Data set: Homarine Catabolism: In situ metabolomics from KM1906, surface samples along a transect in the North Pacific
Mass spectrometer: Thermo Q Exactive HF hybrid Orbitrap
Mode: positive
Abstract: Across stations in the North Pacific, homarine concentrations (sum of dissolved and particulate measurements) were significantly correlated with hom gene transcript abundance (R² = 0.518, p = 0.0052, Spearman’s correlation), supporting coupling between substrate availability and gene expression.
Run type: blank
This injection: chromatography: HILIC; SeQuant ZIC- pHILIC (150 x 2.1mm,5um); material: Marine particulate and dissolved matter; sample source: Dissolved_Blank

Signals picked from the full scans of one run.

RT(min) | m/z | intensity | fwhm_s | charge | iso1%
1.95 | 224.128 | 2.3e4 | 6 | - | -
1.95 | 186.952 | 2.2e4 | 12 | - | -
1.97 | 121.029 | 6.9e4 | 8 | - | -
1.97 | 174.055 | 5.9e4 | 5 | - | -
1.97 | 225.110 | 5.1e4 | 11 | - | -
1.97 | 229.155 | 4.1e4 | 7 | - | -
1.97 | 157.122 | 4.1e4 | 8 | - | -
1.97 | 199.144 | 3.8e4 | 14 | - | -
1.97 | 67.042 | 3.2e4 | 184 | - | -
1.97 | 178.107 | 2.8e4 | 6 | - | -
1.98 | 220.097 | 7.3e4 | 16 | - | -
1.98 | 283.175 | 7.2e4 | 8 | - | -
1.98 | 81.070 | 4.2e4 | 19 | - | -
1.98 | 106.053 | 3.5e4 | 17 | - | -
1.98 | 192.159 | 2.8e4 | 4 | - | -
1.98 | 133.101 | 2.3e4 | 7 | - | -
2.00 | 209.138 | 5.1e4 | 14 | - | -
2.00 | 276.217 | 4.1e4 | 25 | - | -
2.00 | 286.212 | 3.2e4 | 14 | - | -
2.00 | 84.057 | 2.8e4 | 13 | - | -
2.01 | 85.065 | 7.6e4 | 10 | - | -
2.01 | 165.048 | 5.8e4 | 8 | - | -
2.01 | 279.134 | 5.1e4 | 8 | - | -
2.01 | 130.065 | 4.8e4 | 8 | - | -
2.01 | 222.112 | 4.3e4 | 16 | - | -
2.01 | 255.076 | 3.6e4 | 10 | - | -
2.01 | 375.204 | 2.8e4 | 7 | - | -
2.01 | 131.086 | 2.7e4 | 6 | - | -
2.01 | 388.211 | 2.2e4 | 8 | - | -
2.01 | 213.113 | 1.9e4 | 5 | - | -
2.01 | 96.056 | 1.9e4 | 8 | - | -
2.03 | 200.071 | 9.0e4 | 6 | - | -
2.03 | 220.154 | 6.7e4 | 13 | - | -
2.03 | 174.091 | 3.3e4 | 11 | - | -
2.03 | 234.185 | 2.4e4 | 15 | - | -
2.04 | 286.012 | 8.3e4 | 11 | - | -
2.04 | 214.180 | 7.8e4 | 17 | - | -
2.04 | 161.117 | 7.0e4 | 9 | - | -
2.04 | 196.076 | 4.9e4 | 9 | - | -
2.04 | 208.133 | 3.6e4 | 11 | - | -
2.04 | 312.040 | 3.1e4 | 20 | - | -
2.04 | 140.143 | 2.5e4 | 14 | - | -
2.04 | 137.071 | 2.0e4 | 5 | - | -
2.04 | 284.206 | 1.8e4 | 6 | - | -
2.06 | 166.097 | 8.9e4 | 36 | - | -
2.06 | 183.055 | 8.3e4 | 11 | - | -
2.06 | 513.134 | 6.6e4 | 6 | - | -
2.06 | 296.141 | 4.7e4 | 13 | - | -
2.06 | 301.097 | 3.3e4 | 15 | - | -
2.06 | 132.121 | 2.5e4 | 15 | - | -
2.07 | 242.081 | 7.8e4 | 7 | - | -
2.07 | 244.064 | 6.7e4 | 6 | - | -
2.07 | 287.139 | 6.5e4 | 6 | - | -
2.07 | 171.092 | 3.6e4 | 5 | - | -
2.07 | 257.222 | 3.0e4 | 10 | - | -
2.07 | 190.144 | 2.7e4 | 6 | - | -
2.07 | 246.079 | 2.6e4 | 6 | - | -
2.07 | 278.196 | 2.4e4 | 10 | - | -
2.07 | 116.053 | 2.1e4 | 9 | - | -
2.09 | 520.355 | 8.5e4 | 8 | 1 | 40
2.09 | 127.039 | 7.1e4 | 6 | - | -
2.09 | 142.086 | 6.7e4 | 18 | - | -
2.09 | 173.117 | 5.0e4 | 18 | - | -
2.09 | 218.175 | 4.2e4 | 9 | - | -
2.09 | 169.134 | 3.9e4 | 10 | - | -
2.09 | 435.089 | 3.6e4 | 4 | - | -
2.09 | 453.343 | 3.5e4 | 10 | - | -
2.09 | 312.229 | 3.2e4 | 16 | - | -
2.09 | 191.164 | 2.5e4 | 12 | - | -
2.09 | 208.016 | 2.4e4 | 5 | - | -
2.09 | 167.070 | 2.4e4 | 5 | - | -
2.10 | 244.154 | 8.3e4 | 9 | - | -
2.10 | 223.116 | 5.9e4 | 6 | - | -
2.10 | 189.113 | 4.9e4 | 37 | - | -
2.12 | 211.144 | 7.2e4 | 8 | - | -
2.12 | 275.233 | 6.3e4 | 7 | - | -
2.12 | 490.058 | 6.1e4 | 6 | - | -
2.12 | 257.153 | 4.6e4 | 20 | - | -
2.12 | 196.087 | 3.9e4 | 17 | - | -
2.12 | 240.123 | 3.9e4 | 6 | - | -
2.12 | 233.186 | 3.7e4 | 5 | - | -
2.12 | 150.027 | 3.6e4 | 10 | - | -
2.12 | 105.045 | 3.5e4 | 15 | - | -
2.12 | 145.076 | 3.4e4 | 10 | - | -
2.12 | 86.097 | 3.3e4 | 15 | - | -
2.12 | 364.072 | 3.0e4 | 4 | - | -
2.12 | 262.144 | 2.8e4 | 15 | - | -
2.12 | 709.515 | 2.5e4 | 9 | - | -
2.12 | 344.207 | 2.4e4 | 6 | - | -
2.12 | 262.201 | 2.3e4 | 7 | - | -
2.12 | 219.047 | 2.3e4 | 11 | - | -
2.12 | 420.332 | 1.9e4 | 6 | - | -
2.12 | 167.111 | 1.7e4 | 7 | - | -
2.14 | 115.089 | 9.0e4 | 6 | - | -
2.14 | 177.112 | 4.0e4 | 6 | - | -
2.14 | 205.191 | 3.7e4 | 4 | - | -
2.14 | 158.071 | 3.7e4 | 7 | - | -
2.14 | 399.109 | 2.7e4 | 12 | - | -
2.14 | 148.112 | 2.4e4 | 7 | - | -
2.15 | 236.038 | 6.0e4 | 5 | - | -
2.15 | 103.087 | 5.9e4 | 9 | - | -
2.15 | 343.295 | 5.8e4 | 18 | - | -
2.17 | 273.102 | 4.8e4 | 17 | - | -
2.17 | 313.176 | 2.7e4 | 13 | - | -
2.17 | 340.259 | 2.6e4 | 6 | - | -
2.17 | 66.035 | 2.5e4 | 10 | - | -
2.18 | 245.222 | 7.2e4 | 8 | - | -
2.18 | 113.079 | 5.9e4 | 7 | - | -
2.18 | 206.045 | 4.0e4 | 5 | - | -
2.18 | 205.076 | 3.9e4 | 9 | - | -
2.18 | 122.060 | 3.5e4 | 16 | - | -
2.18 | 215.139 | 3.1e4 | 9 | - | -
2.18 | 265.068 | 2.8e4 | 10 | - | -
2.18 | 463.229 | 2.4e4 | 5 | - | -
2.20 | 136.100 | 5.0e4 | 4 | - | -
2.20 | 181.026 | 5.0e4 | 5 | - | -
2.20 | 254.045 | 3.6e4 | 6 | - | -
2.21 | 210.106 | 4.4e4 | 4 | - | -
2.21 | 147.080 | 2.6e4 | 62 | - | -
2.23 | 248.071 | 8.8e4 | 5 | - | -
2.23 | 150.085 | 7.4e4 | 5 | - | -
2.23 | 140.107 | 7.2e4 | 39 | - | -
2.23 | 197.128 | 4.5e4 | 13 | - | -
2.24 | 249.066 | 9.0e4 | 5 | - | -
2.24 | 185.081 | 8.6e4 | 4 | - | -
2.24 | 133.086 | 8.4e4 | 6 | - | -
2.24 | 204.066 | 8.2e4 | 6 | - | -
2.24 | 249.095 | 7.9e4 | 6 | - | -
2.24 | 264.180 | 7.5e4 | 7 | - | -
2.24 | 159.102 | 6.8e4 | 4 | - | -
2.24 | 139.075 | 6.8e4 | 6 | - | -
2.24 | 98.060 | 6.8e4 | 6 | - | -
2.24 | 237.066 | 6.7e4 | 8 | - | -
2.24 | 275.081 | 6.6e4 | 5 | - | -
2.24 | 187.087 | 6.4e4 | 6 | - | -
2.24 | 208.097 | 6.3e4 | 4 | - | -
2.24 | 217.061 | 6.0e4 | 6 | - | -
2.24 | 221.071 | 5.6e4 | 19 | - | -
2.24 | 257.056 | 5.6e4 | 4 | - | -
2.24 | 127.087 | 5.4e4 | 11 | - | -
2.24 | 228.123 | 5.3e4 | 6 | - | -
2.24 | 210.112 | 5.3e4 | 8 | - | -
2.24 | 421.092 | 5.3e4 | 4 | - | -
2.24 | 198.112 | 4.7e4 | 25 | - | -
2.24 | 170.154 | 4.7e4 | 4 | - | -
2.24 | 211.087 | 4.6e4 | 5 | - | -
2.24 | 277.061 | 4.4e4 | 4 | - | -
2.24 | 291.076 | 4.4e4 | 6 | - | -
2.24 | 225.134 | 4.3e4 | 5 | - | -
2.24 | 212.128 | 4.2e4 | 6 | - | -
2.24 | 185.071 | 4.2e4 | 8 | - | -
2.24 | 242.138 | 4.0e4 | 6 | - | -
2.24 | 256.154 | 3.9e4 | 6 | - | -
2.24 | 193.134 | 3.4e4 | 19 | - | -
2.24 | 231.076 | 3.3e4 | 4 | - | -
2.24 | 178.086 | 3.2e4 | 6 | - | -
2.24 | 77.039 | 3.0e4 | 30 | - | -
2.24 | 332.186 | 3.0e4 | 35 | - | -
2.24 | 216.102 | 2.9e4 | 7 | - | -
2.24 | 195.113 | 2.9e4 | 6 | - | -
2.24 | 251.139 | 2.6e4 | 5 | - | -
2.24 | 165.138 | 2.4e4 | 8 | - | -
2.26 | 111.044 | 8.8e4 | 4 | - | -
2.26 | 263.111 | 8.8e4 | 7 | - | -
2.26 | 248.163 | 8.8e4 | 6 | - | -
2.26 | 181.086 | 8.4e4 | 5 | - | -
2.26 | 156.102 | 8.4e4 | 7 | - | -
2.26 | 130.065 | 8.4e4 | 4 | - | -
2.26 | 182.118 | 8.0e4 | 5 | - | -
2.26 | 315.301 | 7.9e4 | 10 | - | -
2.26 | 216.123 | 7.3e4 | 7 | - | -
2.26 | 256.165 | 6.4e4 | 6 | - | -
2.26 | 184.097 | 5.7e4 | 9 | - | -
2.26 | 276.181 | 5.5e4 | 6 | - | -
2.26 | 198.066 | 5.3e4 | 7 | - | -
2.26 | 127.075 | 5.0e4 | 7 | - | -
2.26 | 211.108 | 4.9e4 | 20 | - | -
2.26 | 99.044 | 4.9e4 | 8 | - | -
2.26 | 172.058 | 4.6e4 | 3 | - | -
2.26 | 255.076 | 4.5e4 | 7 | - | -
2.26 | 139.050 | 3.9e4 | 9 | - | -
2.26 | 160.097 | 3.8e4 | 16 | - | -
2.26 | 263.081 | 3.7e4 | 13 | - | -
2.26 | 316.285 | 3.7e4 | 9 | - | -
2.26 | 328.164 | 3.6e4 | 8 | - | -
2.26 | 304.175 | 3.4e4 | 16 | - | -
2.26 | 192.065 | 3.1e4 | 9 | - | -
2.26 | 82.066 | 2.9e4 | 23 | - | -
2.26 | 215.164 | 2.8e4 | 8 | - | -
2.26 | 280.154 | 2.7e4 | 5 | - | -
2.26 | 177.066 | 2.6e4 | 29 | - | -
2.26 | 258.279 | 2.5e4 | 6 | - | -
2.27 | 252.144 | 7.0e4 | 4 | - | -
2.27 | 173.128 | 5.6e4 | 8 | - | -
2.27 | 94.029 | 5.3e4 | 6 | - | -
2.27 | 138.085 | 4.4e4 | 9 | - | -
2.27 | 171.065 | 4.3e4 | 7 | - | -
2.27 | 155.070 | 4.2e4 | 3 | - | -
2.27 | 240.066 | 3.2e4 | 12 | - | -
2.27 | 128.071 | 2.6e4 | 22 | - | -
2.30 | 330.264 | 2.0e4 | 12 | - | -
2.32 | 139.018 | 3.9e4 | 18 | - | -
2.32 | 186.055 | 3.6e4 | 23 | - | -
2.32 | 184.108 | 1.6e4 | 10 | - | -
2.33 | 105.074 | 7.3e4 | 80 | - | -
2.33 | 230.248 | 6.7e4 | 18 | - | -
2.33 | 313.177 | 3.9e4 | 40 | - | -
2.33 | 136.102 | 2.3e4 | 13 | - | -
2.33 | 256.059 | 2.1e4 | 32 | - | -
2.33 | 218.936 | 1.9e4 | 21 | - | -
2.33 | 384.358 | 1.9e4 | 6 | - | -
2.33 | 185.154 | 1.7e4 | 10 | - | -
2.35 | 212.033 | 2.5e4 | 34 | - | -
2.35 | 239.128 | 2.1e4 | 32 | - | -
2.36 | 181.014 | 1.8e4 | 21 | - | -
2.38 | 62.982 | 7.9e4 | 36 | - | -
2.38 | 114.105 | 2.6e4 | 180 | - | -
2.38 | 97.992 | 2.4e4 | 13 | - | -
2.38 | 230.175 | 2.0e4 | 23 | - | -
2.38 | 150.128 | 1.8e4 | 6 | - | -
2.38 | 137.107 | 1.6e4 | 6 | - | -
2.40 | 212.074 | 8.6e4 | 19 | - | -
2.40 | 120.056 | 6.9e4 | 9 | - | -
2.40 | 111.056 | 6.5e4 | 21 | - | -
2.40 | 96.056 | 6.0e4 | 7 | - | -
2.40 | 107.061 | 5.6e4 | 12 | - | -
2.40 | 84.056 | 4.1e4 | 17 | - | -
2.40 | 99.092 | 3.8e4 | 83 | - | -
2.40 | 111.067 | 3.3e4 | 12 | - | -
2.40 | 144.081 | 3.3e4 | 13 | - | -
2.40 | 134.090 | 3.2e4 | 17 | - | -
2.40 | 113.046 | 3.0e4 | 13 | - | -
2.40 | 339.088 | 2.2e4 | 86 | - | -
2.40 | 251.223 | 2.2e4 | 12 | - | -
2.40 | 208.181 | 2.1e4 | 10 | - | -
2.40 | 203.081 | 2.0e4 | 24 | - | -
2.40 | 115.087 | 1.7e4 | 6 | - | -
2.41 | 106.065 | 2.9e4 | 12 | - | -
2.41 | 109.076 | 2.5e4 | 85 | - | -
2.41 | 218.211 | 2.2e4 | 7 | - | -
2.41 | 160.023 | 2.1e4 | 116 | - | -
2.41 | 159.065 | 2.0e4 | 16 | - | -
2.41 | 129.091 | 1.9e4 | 10 | - | -
2.41 | 121.051 | 1.5e4 | 4 | - | -
2.43 | 91.051 | 3.6e4 | 51 | - | -
2.43 | 124.039 | 3.5e4 | 19 | - | -
2.43 | 382.130 | 2.3e4 | 97 | - | -
2.43 | 88.096 | 2.2e4 | 87 | - | -
2.43 | 184.038 | 2.0e4 | 61 | - | -
2.43 | 145.985 | 1.8e4 | 9 | - | -
2.43 | 117.066 | 1.6e4 | 6 | - | -
2.43 | 176.071 | 1.5e4 | 16 | - | -
2.44 | 360.248 | 8.6e4 | 22 | - | -
2.44 | 192.096 | 8.4e4 | 28 | - | -
2.44 | 288.123 | 4.0e4 | 19 | - | -
2.44 | 110.072 | 3.9e4 | 15 | - | -
2.44 | 193.102 | 3.1e4 | 19 | - | -
2.44 | 121.040 | 2.7e4 | 18 | - | -
2.44 | 126.066 | 2.7e4 | 23 | - | -
2.44 | 73.040 | 2.6e4 | 8 | - | -
2.44 | 242.967 | 2.5e4 | 14 | - | -
2.44 | 84.081 | 2.5e4 | 56 | - | -
2.44 | 414.063 | 2.0e4 | 17 | - | -
2.44 | 438.379 | 1.6e4 | 9 | - | -
2.44 | 170.154 | 1.5e4 | 6 | - | -
2.46 | 243.055 | 3.1e4 | 73 | - | -
2.46 | 117.111 | 2.4e4 | 91 | - | -
2.46 | 382.877 | 1.6e4 | 9 | - | -
2.47 | 202.975 | 7.5e4 | 16 | - | -
2.47 | 72.045 | 3.2e4 | 23 | - | -
2.47 | 244.002 | 3.1e4 | 21 | - | -
2.47 | 358.235 | 2.7e4 | 33 | - | -
2.47 | 122.060 | 2.6e4 | 37 | - | -
2.47 | 149.013 | 2.3e4 | 24 | - | -
2.47 | 158.097 | 2.2e4 | 18 | - | -
2.47 | 60.058 | 2.0e4 | 72 | - | -
2.47 | 340.348 | 1.7e4 | 6 | - | -
2.49 | 353.936 | 6.3e4 | 20 | - | -
2.49 | 140.143 | 3.0e4 | 34 | - | -
2.49 | 132.121 | 2.6e4 | 22 | - | -
2.49 | 164.034 | 2.6e4 | 30 | - | -
2.49 | 71.050 | 2.4e4 | 57 | - | -
2.49 | 361.253 | 2.4e4 | 30 | - | -
2.49 | 156.991 | 2.4e4 | 15 | - | -
2.49 | 150.091 | 1.9e4 | 16 | - | -
2.49 | 251.985 | 1.5e4 | 13 | - | -
2.50 | 187.050 | 8.6e4 | 32 | - | -
2.50 | 278.903 | 3.5e4 | 31 | - | -
2.52 | 355.934 | 2.4e4 | 20 | - | -
2.52 | 227.312 | 1.9e4 | 8 | - | -
2.52 | 399.891 | 1.5e4 | 12 | - | -
2.53 | 314.147 | 1.9e4 | 14 | - | -
2.53 | 263.042 | 1.4e4 | 7 | - | -
2.55 | 113.079 | 1.6e4 | 9 | - | -
2.55 | 384.145 | 1.6e4 | 27 | - | -
2.56 | 226.144 | 1.9e4 | 10 | - | -
2.56 | 261.143 | 1.8e4 | 5 | - | -
2.58 | 148.039 | 1.5e4 | 11 | - | -
2.58 | 234.170 | 1.5e4 | 12 | - | -
2.60 | 144.927 | 2.3e4 | 43 | - | -
2.60 | 246.243 | 2.3e4 | 7 | - | -
2.60 | 185.154 | 2.1e4 | 20 | - | -
2.60 | 137.057 | 1.5e4 | 8 | - | -
2.61 | 124.097 | 4.6e4 | 17 | - | -
2.61 | 186.066 | 2.0e4 | 22 | - | -
2.61 | 172.133 | 1.7e4 | 5 | - | -
2.61 | 183.030 | 1.6e4 | 12 | - | -
2.61 | 197.128 | 1.5e4 | 12 | - | -
2.61 | 211.096 | 1.5e4 | 12 | - | -
2.63 | 188.128 | 8.4e4 | 38 | - | -
2.63 | 135.055 | 3.4e4 | 19 | - | -
2.63 | 124.112 | 3.1e4 | 80 | - | -
2.63 | 680.480 | 2.9e4 | 31 | - | -
2.63 | 75.094 | 2.4e4 | 40 | - | -
2.63 | 145.097 | 2.2e4 | 46 | - | -
2.63 | 142.004 | 2.1e4 | 67 | - | -
2.63 | 304.175 | 2.0e4 | 47 | - | -
2.63 | 191.053 | 1.9e4 | 33 | - | -
2.63 | 168.946 | 1.6e4 | 24 | - | -
2.63 | 343.154 | 1.6e4 | 7 | - | -
2.64 | 104.107 | 2.0e4 | 14 | - | -
2.64 | 709.515 | 1.9e4 | 30 | - | -
2.66 | 233.186 | 6.7e4 | 26 | - | -
2.67 | 216.159 | 1.8e4 | 4 | - | -
2.67 | 318.300 | 1.5e4 | 11 | - | -
2.69 | 170.154 | 1.9e4 | 20 | - | -
2.70 | 180.102 | 2.5e4 | 13 | - | -
2.72 | 227.314 | 2.0e4 | 10 | - | -
2.72 | 86.084 | 1.5e4 | 14 | - | -
2.73 | 150.091 | 1.7e4 | 23 | - | -
2.73 | 202.107 | 1.5e4 | 13 | - | -
2.75 | 139.112 | 2.3e4 | 48 | - | -
2.75 | 251.985 | 1.9e4 | 65 | - | -
2.75 | 214.984 | 1.7e4 | 22 | - | -
2.75 | 119.086 | 1.6e4 | 11 | - | -
2.75 | 97.992 | 1.5e4 | 11 | - | -
2.75 | 194.154 | 1.4e4 | 12 | - | -
2.77 | 157.170 | 3.4e4 | 60 | - | -
2.77 | 113.060 | 2.4e4 | 59 | - | -
2.77 | 88.022 | 2.2e4 | 6 | - | -
2.77 | 399.891 | 2.2e4 | 35 | - | -
2.77 | 181.014 | 2.1e4 | 42 | - | -
2.77 | 198.149 | 2.0e4 | 89 | - | -
2.78 | 155.045 | 3.2e4 | 22 | - | -
2.78 | 141.983 | 2.0e4 | 58 | - | -
2.81 | 475.297 | 2.2e4 | 54 | - | -
2.81 | 356.279 | 2.1e4 | 44 | - | -
2.81 | 135.080 | 2.0e4 | 20 | - | -
2.81 | 140.011 | 1.9e4 | 11 | - | -
2.81 | 521.358 | 1.7e4 | 19 | - | -
2.81 | 248.185 | 1.7e4 | 6 | - | -
2.83 | 137.035 | 1.9e4 | 20 | - | -
2.83 | 218.936 | 1.7e4 | 41 | - | -
2.83 | 126.128 | 1.6e4 | 22 | - | -
2.84 | 360.180 | 2.4e4 | 59 | - | -
2.84 | 275.175 | 1.8e4 | 10 | - | -
2.84 | 334.310 | 1.8e4 | 20 | - | -
2.84 | 227.212 | 1.7e4 | 10 | - | -
2.84 | 97.051 | 1.7e4 | 21 | - | -
2.84 | 288.253 | 1.5e4 | 26 | - | -
2.84 | 213.093 | 1.5e4 | 11 | - | -
2.86 | 69.045 | 4.7e4 | 22 | - | -
2.86 | 384.403 | 4.6e4 | 175 | - | -
2.86 | 371.327 | 1.5e4 | 46 | - | -
2.86 | 81.070 | 1.4e4 | 21 | - | -
2.87 | 193.095 | 2.2e4 | 65 | - | -
2.89 | 216.159 | 2.2e4 | 37 | - | -
2.89 | 416.373 | 1.9e4 | 37 | - | -
2.89 | 179.064 | 1.9e4 | 39 | - | -
2.89 | 262.144 | 1.7e4 | 25 | - | -
2.89 | 159.065 | 1.6e4 | 6 | - | -
2.91 | 164.971 | 1.5e4 | 7 | - | -
2.94 | 249.185 | 1.6e4 | 9 | - | -
2.94 | 226.211 | 1.5e4 | 9 | - | -
2.95 | 216.066 | 7.4e4 | 25 | - | -
2.95 | 289.248 | 2.5e4 | 178 | - | -
2.95 | 168.123 | 1.8e4 | 12 | - | -
2.95 | 234.133 | 1.8e4 | 15 | - | -
2.95 | 196.080 | 1.6e4 | 12 | - | -
2.95 | 262.238 | 1.6e4 | 11 | - | -
2.97 | 131.075 | 8.1e4 | 19 | - | -
2.97 | 400.887 | 6.7e4 | 152 | - | -
2.97 | 304.248 | 2.3e4 | 144 | - | -
2.97 | 428.276 | 1.7e4 | 22 | - | -
2.97 | 180.982 | 1.7e4 | 25 | - | -
2.97 | 177.066 | 1.6e4 | 7 | - | -
2.97 | 100.040 | 1.6e4 | 26 | - | -
2.97 | 208.191 | 1.5e4 | 8 | - | -
2.97 | 381.384 | 1.5e4 | 12 | - | -
2.98 | 105.045 | 3.5e4 | 93 | - | -
2.98 | 305.107 | 1.5e4 | 12 | - | -
3.00 | 153.057 | 2.6e4 | 12 | - | -
3.00 | 218.211 | 1.9e4 | 47 | - | -
3.00 | 230.175 | 1.6e4 | 41 | - | -
3.00 | 227.212 | 1.5e4 | 12 | - | -
3.00 | 106.065 | 1.5e4 | 16 | - | -
3.01 | 294.952 | 7.9e4 | 78 | - | -
3.01 | 313.996 | 4.9e4 | 65 | - | -
3.01 | 322.910 | 2.0e4 | 61 | - | -
3.01 | 302.305 | 1.6e4 | 32 | - | -
